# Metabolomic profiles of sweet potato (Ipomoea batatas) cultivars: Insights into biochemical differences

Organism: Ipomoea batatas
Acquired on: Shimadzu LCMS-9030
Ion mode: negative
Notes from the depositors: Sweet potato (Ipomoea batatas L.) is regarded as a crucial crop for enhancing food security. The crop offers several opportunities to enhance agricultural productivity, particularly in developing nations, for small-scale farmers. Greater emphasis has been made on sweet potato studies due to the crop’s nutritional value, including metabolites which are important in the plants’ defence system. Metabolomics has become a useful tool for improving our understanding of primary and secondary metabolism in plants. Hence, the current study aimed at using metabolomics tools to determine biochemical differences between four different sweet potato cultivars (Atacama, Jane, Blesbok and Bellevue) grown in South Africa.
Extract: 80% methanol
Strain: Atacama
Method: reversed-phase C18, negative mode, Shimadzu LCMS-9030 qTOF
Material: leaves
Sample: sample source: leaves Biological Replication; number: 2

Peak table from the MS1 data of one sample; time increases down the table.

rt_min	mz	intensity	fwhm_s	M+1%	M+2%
8.05	130.944	2.8e3	40	-	-
8.05	932.581	1.3e3	13	-	-
8.05	838.605	1.3e3	8	-	-
8.05	836.605	2.0e3	10	-	-
8.07	789.518	1.3e3	13	-	-
8.08	101.934	1.4e3	12	-	-
8.08	473.181	1.5e3	2	-	-
8.09	145.927	1.5e3	23	-	-
8.10	443.248	3.5e3	4	47	-
8.10	997.578	9.8e2	7	-	-
8.11	479.225	2.8e3	5	-	-
8.11	480.227	1.5e3	4	-	-
8.11	489.254	1.4e3	5	-	-
8.11	481.223	1.8e3	4	-	-
8.21	578.256	1.1e3	7	-	-
8.22	853.490	1.0e3	12	-	-
8.23	637.269	2.5e3	5	51	-
8.32	669.452	3.1e3	20	-	-
8.33	415.344	1.3e3	7	-	-
8.41	670.456	1.5e3	15	-	-
8.41	371.318	1.6e3	5	-	-
8.42	986.616	1.6e3	18	-	-
8.43	985.613	2.4e3	20	-	-
8.45	327.291	4.0e3	5	26	-
8.46	341.270	1.0e3	4	-	-
8.47	756.511	1.1e3	15	-	-
8.49	410.315	1.3e3	7	-	-
8.49	670.564	1.3e3	12	-	-
8.49	660.535	1.2e3	16	-	-
8.49	738.501	1.1e3	15	-	-
8.50	835.525	1.7e3	11	54	-
8.50	874.527	2.0e3	16	40	-
8.51	737.497	3.1e3	13	-	-
8.51	651.451	1.6e3	6	51	-
8.52	778.547	4.1e3	17	43	-
8.53	777.550	4.2e3	17	-	-
8.53	478.303	2.0e3	10	-	-
8.53	452.287	1.7e3	9	-	-
8.53	858.508	1.1e3	10	-	-
8.59	402.164	1.3e3	7	40	-
